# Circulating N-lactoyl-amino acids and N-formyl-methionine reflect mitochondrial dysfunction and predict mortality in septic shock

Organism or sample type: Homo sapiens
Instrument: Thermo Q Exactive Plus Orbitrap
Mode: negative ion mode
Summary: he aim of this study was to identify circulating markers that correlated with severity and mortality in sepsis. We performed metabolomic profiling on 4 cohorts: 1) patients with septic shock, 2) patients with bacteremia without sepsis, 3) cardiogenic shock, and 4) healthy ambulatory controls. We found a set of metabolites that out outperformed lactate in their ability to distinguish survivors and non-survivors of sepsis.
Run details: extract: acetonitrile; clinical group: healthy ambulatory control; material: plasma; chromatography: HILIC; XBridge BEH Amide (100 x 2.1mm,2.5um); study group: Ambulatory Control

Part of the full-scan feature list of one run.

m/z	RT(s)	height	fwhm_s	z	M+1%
313.057	193	1.3e5	12	-	-
166.860	193	1.2e5	12	-	-
140.035	193	1.1e5	10	-	-
398.104	193	1.1e5	14	-	-
136.028	193	1.0e5	6	-	-
195.087	193	1.0e5	11	-	-
281.057	193	1.0e5	6	-	-
267.135	193	9.6e4	14	-	-
158.871	193	9.5e4	9	-	-
280.877	193	9.5e4	7	-	-
178.064	193	9.3e4	7	-	-
70.261	193	8.9e4	8	-	-
245.139	193	8.8e4	10	-	-
369.083	193	8.5e4	7	-	-
402.689	193	8.3e4	9	-	-
177.971	193	8.3e4	11	-	-
358.137	193	8.3e4	6	-	-
90.010	193	8.3e4	47	-	-
228.813	193	7.6e4	11	-	-
160.868	193	7.3e4	6	-	-
246.044	193	7.0e4	8	-	-
134.074	193	6.8e4	6	-	-
253.085	193	6.5e4	7	-	-
178.078	193	5.8e4	8	-	-
222.077	193	5.5e4	12	-	-
202.072	193	5.4e4	8	-	-
82.030	193	5.3e4	12	-	-
142.015	193	4.7e4	29	-	-
123.056	193	4.5e4	96	-	-
397.023	193	4.0e4	6	-	-
85.030	194	6.7e5	13	-	-
98.967	194	5.9e5	9	-	-
173.004	194	4.2e5	13	-	-
110.025	194	3.8e5	8	-	-
135.895	194	3.6e5	15	-	-
326.759	194	3.0e5	10	-	-
112.047	194	2.6e5	6	-	-
281.020	194	2.6e5	8	-	-
71.014	194	2.4e5	17	-	-
281.023	194	2.2e5	7	-	-
147.030	194	1.7e5	13	-	-
342.734	194	1.7e5	10	-	-
169.834	194	1.6e5	14	-	-
123.902	194	1.4e5	17	-	-
324.762	194	1.4e5	12	-	-
330.092	194	1.1e5	14	-	-
330.754	194	1.0e5	10	-	-
164.836	194	9.9e4	7	-	-
152.035	194	9.9e4	12	-	-
267.109	194	9.1e4	9	-	-
476.194	194	8.8e4	14	-	-
214.837	194	7.7e4	9	-	-
340.736	194	7.5e4	10	-	-
134.047	194	6.7e4	25	-	-
132.045	194	6.6e4	9	-	-
273.057	194	6.4e4	12	-	-
382.721	194	6.1e4	7	-	-
231.028	194	6.0e4	14	-	-
70.010	194	5.9e4	5	-	-
112.065	194	5.6e4	8	-	-
142.998	194	5.5e4	11	-	-
298.751	194	5.4e4	7	-	-
281.114	194	4.7e4	6	-	-
503.323	194	4.6e4	8	-	-
268.801	195	8.1e5	12	-	-
117.019	195	7.6e5	12	-	-
197.032	195	6.3e5	9	-	-
160.842	195	6.1e5	24	-	-
221.030	195	5.7e5	10	-	-
162.839	195	5.7e5	24	-	-
294.993	195	5.5e5	10	-	-
210.842	195	5.5e5	12	-	-
266.804	195	4.8e5	12	-	-
110.899	195	3.8e5	14	-	-
255.135	195	3.7e5	14	1	16
170.997	195	2.7e5	10	-	-
149.045	195	2.2e5	12	-	-
219.037	195	2.2e5	12	-	-
286.772	195	2.1e5	13	-	-
272.795	195	1.7e5	12	-	-
132.900	195	1.7e5	16	-	-
245.026	195	1.5e5	8	-	-
226.816	195	1.4e5	12	-	-
168.858	195	1.4e5	10	-	-
180.067	195	1.4e5	11	-	-
204.030	195	1.3e5	10	-	-
211.061	195	1.2e5	8	-	-
264.018	195	1.1e5	12	-	-
224.819	195	1.1e5	12	-	-
291.075	195	9.2e4	9	-	-
236.057	195	8.8e4	12	-	-
186.077	195	7.5e4	12	-	-
111.009	195	7.2e4	14	-	-
194.015	195	7.1e4	13	-	-
400.692	195	6.6e4	12	-	-
309.102	195	6.2e4	13	-	-
346.728	195	6.2e4	10	-	-
349.033	195	6.0e4	8	-	-
291.084	195	5.8e4	12	-	-
247.022	195	5.7e4	7	-	-
388.713	195	5.6e4	8	-	-
199.007	195	5.2e4	15	-	-
156.878	195	4.9e4	8	-	-
277.033	195	4.6e4	14	-	-
125.900	195	4.6e4	17	-	-
302.747	195	4.4e4	10	-	-
217.027	196	6.5e5	11	1	14
193.062	196	6.3e5	11	1	11
270.798	196	6.3e5	12	-	-
108.902	196	5.3e5	16	-	-
113.049	196	4.5e5	8	-	-
410.058	196	4.1e5	13	1	22
208.845	196	3.7e5	12	-	-
261.087	196	2.9e5	7	-	-
265.061	196	2.8e5	12	-	-
328.756	196	2.8e5	9	-	-
245.012	196	2.4e5	13	-	-
448.307	196	2.4e5	10	1	27
145.014	196	2.1e5	14	-	-
179.048	196	2.0e5	9	-	-
91.030	196	1.7e5	13	-	-
195.103	196	1.7e5	11	-	-
282.778	196	1.6e5	10	-	-
159.030	196	1.5e5	28	-	-
329.152	196	1.4e5	9	-	-
257.078	196	1.4e5	8	-	-
383.013	196	1.4e5	9	-	-
384.718	196	1.4e5	10	-	-
175.001	196	1.2e5	11	-	-
271.041	196	1.2e5	11	-	-
386.715	196	1.1e5	10	-	-
443.257	196	1.1e5	19	-	-
288.770	196	1.0e5	12	-	-
122.976	196	1.0e5	14	-	-
300.067	196	1.0e5	13	-	-
444.674	196	1.0e5	9	-	-
281.061	196	9.2e4	6	-	-
171.043	196	9.2e4	7	-	-
173.057	196	8.8e4	12	-	-
77.040	196	8.7e4	9	-	-
171.831	196	8.5e4	10	-	-
433.236	196	8.4e4	11	-	-
110.036	196	8.3e4	10	-	-
257.043	196	7.9e4	12	-	-
484.284	196	7.9e4	10	-	-
112.896	196	7.6e4	14	-	-
292.071	196	7.4e4	9	-	-
442.677	196	7.2e4	10	-	-
302.065	196	7.0e4	9	-	-
241.030	196	7.0e4	11	-	-
458.651	196	6.8e4	9	-	-
342.078	196	6.7e4	14	-	-
283.192	196	6.2e4	14	-	-
243.046	196	6.2e4	10	-	-
277.096	196	6.0e4	13	-	-
331.150	196	5.5e4	6	-	-
199.002	196	5.3e4	13	-	-
404.686	196	5.1e4	10	-	-
269.175	196	5.0e4	8	-	-
400.101	196	4.9e4	9	-	-
136.863	196	4.7e4	33	-	-
273.038	196	4.6e4	7	-	-
501.306	196	4.5e4	11	-	-
160.025	196	4.5e4	8	-	-
442.142	196	4.4e4	14	-	-
495.297	196	3.7e4	12	-	-
257.151	196	3.6e4	10	-	-
190.054	197	3.4e5	12	-	-
161.009	197	2.8e5	16	-	-
245.061	197	2.3e5	7	-	-
149.025	197	2.2e5	8	-	-
188.093	197	2.0e5	14	-	-
158.939	197	1.9e5	13	-	-
222.968	197	1.7e5	14	-	-
249.088	197	1.5e5	13	-	-
344.730	197	1.1e5	12	-	-
151.022	197	8.2e4	7	-	-
134.897	197	6.8e4	19	-	-
300.749	197	6.4e4	10	-	-
240.028	197	5.9e4	11	-	-
460.648	197	5.7e4	10	-	-
221.053	197	5.4e4	11	-	-
373.102	197	4.5e4	14	-	-
176.039	199	8.8e5	13	-	-
197.046	199	1.7e5	12	-	-
371.105	199	1.6e5	15	-	-
220.061	199	1.6e5	11	-	-
275.036	199	1.4e5	14	-	-
147.066	199	1.4e5	11	-	-
358.151	199	1.2e5	9	-	-
198.059	199	1.1e5	8	-	-
258.992	199	1.1e5	14	-	-
115.004	199	1.1e5	17	-	-
112.091	199	9.2e4	11	-	-
172.062	199	9.0e4	20	-	-
184.005	199	9.0e4	6	-	-
476.156	199	8.7e4	11	-	-
301.051	199	8.6e4	15	-	-
261.008	199	8.4e4	14	-	-
172.098	199	8.4e4	13	-	-
182.082	199	8.3e4	9	-	-
262.060	199	8.3e4	11	-	-
243.027	199	7.5e4	11	-	-
186.002	199	7.0e4	7	-	-
238.108	199	6.3e4	22	-	-
313.120	199	6.0e4	15	-	-
265.069	199	5.9e4	7	-	-
173.020	199	5.7e4	11	-	-
277.978	199	5.2e4	8	-	-
93.035	199	5.1e4	13	-	-
93.002	199	4.6e4	13	-	-
204.066	199	4.5e4	7	-	-
202.960	199	4.1e4	11	-	-
221.970	199	3.6e4	10	-	-
164.058	200	7.4e5	8	1	8
162.842	200	6.5e5	14	-	-
164.840	200	5.5e5	14	-	-
220.971	200	3.8e5	15	-	-
276.978	200	3.0e5	10	-	-
167.002	200	3.0e5	20	-	-
199.038	200	2.9e5	7	-	-
315.042	200	2.9e5	18	1	16
312.908	200	2.6e5	18	1	24
200.034	200	2.1e5	7	-	-
166.835	200	2.0e5	15	-	-
135.045	200	1.9e5	14	-	-
163.040	200	1.8e5	13	-	-
343.995	200	1.7e5	14	-	-
132.868	200	1.6e5	42	-	-
166.984	200	1.1e5	14	-	-
277.090	200	1.1e5	9	-	-
119.050	200	1.1e5	12	-	-
94.030	200	1.1e5	10	-	-
202.032	200	7.6e4	6	-	-
447.093	200	7.0e4	11	-	-
200.986	200	6.3e4	15	-	-
225.065	200	5.5e4	6	-	-
273.008	200	4.6e4	7	-	-
321.001	200	4.3e4	7	-	-
208.935	201	6.6e5	10	-	-
330.919	201	6.3e5	15	1	23
252.942	201	6.0e5	37	-	-
210.932	201	2.7e5	10	-	-
254.939	201	2.4e5	35	-	-
234.931	201	1.4e5	35	-	-
329.923	201	1.4e5	15	-	-
251.945	201	1.3e5	37	-	-
278.975	201	1.0e5	17	-	-
253.942	201	1.0e5	35	-	-
214.996	201	1.0e5	14	-	-
209.934	201	6.7e4	11	-	-
250.982	201	6.4e4	11	-	-
275.982	201	5.3e4	11	-	-
380.906	201	3.4e4	21	-	-
346.092	202	1.2e5	8	-	-
310.116	202	8.6e4	9	-	-
367.055	202	7.1e4	7	-	-
257.925	202	6.8e4	29	-	-
311.912	202	6.5e4	15	-	-
323.054	202	3.4e4	5	-	-
258.921	203	2.9e5	25	-	-
286.912	203	3.6e4	14	-	-
348.089	203	3.5e4	7	-	-
407.280	203	3.3e4	9	-	-
172.958	205	6.4e4	32	-	-
259.921	205	5.2e4	26	-	-
385.028	205	5.1e4	7	-	-
220.094	205	3.6e4	10	-	-
282.052	205	3.6e4	7	-	-
245.078	206	2.9e5	10	1	11
276.932	206	1.2e5	29	-	-
305.099	206	4.1e4	7	-	-
114.031	207	3.6e5	9	-	-
185.022	207	3.2e5	12	-	-
193.013	207	3.0e5	9	-	-
187.019	207	1.1e5	13	-	-
195.010	207	1.0e5	9	-	-
158.119	207	8.9e4	9	-	-
253.019	207	8.9e4	12	-	-
164.836	207	8.3e4	8	-	-
158.034	207	6.4e4	9	-	-
162.042	207	4.8e4	12	-	-
97.005	208	2.0e5	9	-	-
137.036	208	1.4e5	11	-	-
217.062	208	8.6e4	12	-	-
140.010	208	3.8e4	7	-	-
248.024	209	6.2e4	11	-	-
838.006	209	6.0e4	26	-	-
232.925	209	5.2e4	20	-	-
293.055	209	3.8e4	8	-	-
619.289	212	5.5e5	5	1	35
599.321	212	1.8e5	5	1	24
199.954	212	1.2e5	29	-	-
151.040	212	7.3e4	48	-	-
621.304	212	6.8e4	5	-	-
840.002	212	3.9e4	19	-	-
215.015	213	4.8e5	9	1	5
597.305	213	1.9e5	5	1	27
70.946	215	6.7e5	20	-	-
595.289	215	3.3e5	5	1	29
515.286	215	7.7e4	6	-	-
332.077	215	4.6e4	9	-	-
204.030	216	9.0e4	7	-	-
156.103	216	3.6e4	6	-	-
262.620	217	1.3e5	5	-	-
180.053	217	1.3e5	9	-	-
474.177	217	4.5e4	4	-	-
108.920	218	8.3e4	25	-	-
200.951	218	8.0e4	32	-	-
467.265	218	6.4e4	4	-	-
302.928	218	5.7e4	26	-	-
836.008	218	5.4e4	17	-	-
280.993	218	5.0e4	6	-	-
695.998	218	4.3e4	16	-	-
243.135	218	4.1e4	5	-	-
241.965	218	4.0e4	11	-	-
318.968	218	3.6e4	5	-	-
258.975	218	3.3e4	16	-	-
244.041	218	3.2e4	6	-	-
142.973	219	4.9e5	25	-	-
139.985	219	2.6e5	9	-	-
195.976	219	2.2e5	28	-	-
528.264	219	1.7e5	9	1	29
197.973	219	1.1e5	20	-	-
167.035	219	1.1e5	11	-	-
350.088	219	8.7e4	5	-	-
252.088	219	8.1e4	6	-	-
328.484	219	4.9e4	16	-	-
282.991	219	4.0e4	5	-	-
838.672	219	3.7e4	9	3	85
102.038	219	3.5e4	19	-	-
697.330	219	3.4e4	9	-	-
87.973	221	3.7e5	26	-	-
263.628	221	2.6e5	9	2	25
197.958	221	2.6e5	26	-	-
168.030	221	1.9e5	6	-	-
301.077	221	1.7e5	5	-	-
140.047	221	1.6e5	11	-	-
144.970	221	1.6e5	27	-	-
98.036	221	1.4e5	10	-	-
264.101	221	1.4e5	5	-	-
134.013	221	1.3e5	10	-	-
154.062	221	1.0e5	12	-	-
242.961	221	8.4e4	21	-	-
369.083	221	8.3e4	7	-	-
106.923	221	7.7e4	27	-	-
611.380	221	7.1e4	6	-	-
837.339	221	6.5e4	11	-	-
138.988	221	6.3e4	20	-	-
836.674	221	5.5e4	6	-	-
138.020	221	5.2e4	13	-	-
159.103	221	4.9e4	17	-	-
91.967	221	4.3e4	20	-	-
498.325	221	4.1e4	15	-	-
694.667	221	3.9e4	12	-	-
356.983	221	3.9e4	14	-	-
696.664	221	3.7e4	7	-	-
70.946	222	8.5e5	8	-	-
145.062	222	7.8e5	6	-	-
241.119	222	7.7e5	7	1	10
140.976	222	4.8e5	26	-	-
299.080	222	4.6e5	5	-	-
119.045	222	3.4e5	12	-	-
89.970	222	2.6e5	26	-	-
148.040	222	2.2e5	6	-	-
127.015	222	1.9e5	20	-	-
302.115	222	1.9e5	5	-	-
215.010	222	1.8e5	27	-	-
242.997	222	1.7e5	6	-	-
127.051	222	1.6e5	10	-	-
125.946	222	1.3e5	20	-	-
123.949	222	1.2e5	27	-	-
123.048	222	1.1e5	11	-	-
195.043	222	1.1e5	5	-	-
288.778	222	9.1e4	12	-	-
120.049	222	8.6e4	12	-	-
99.926	222	7.3e4	25	-	-
156.067	222	7.1e4	22	-	-
133.061	222	7.0e4	8	-	-
126.056	222	6.3e4	5	-	-
329.483	222	5.8e4	12	-	-
316.660	222	5.5e4	10	-	-
125.001	222	4.6e4	7	-	-
248.979	222	4.2e4	10	-	-
462.989	222	3.9e4	11	-	-
127.076	222	3.4e4	10	-	-
142.051	223	7.8e5	12	1	11
128.035	223	7.7e5	10	-	-
88.004	223	7.5e5	11	-	-
112.986	223	6.9e5	11	-	-
166.018	223	6.5e5	6	-	-
131.035	223	5.5e5	11	1	9
112.999	223	5.4e5	10	1	12
158.082	223	5.3e5	6	-	-
145.051	223	4.4e5	8	-	-
481.244	223	3.9e5	7	1	28
222.077	223	3.7e5	5	-	-
283.082	223	3.4e5	5	-	-
196.028	223	3.3e5	6	-	-
126.031	223	3.3e5	13	-	-
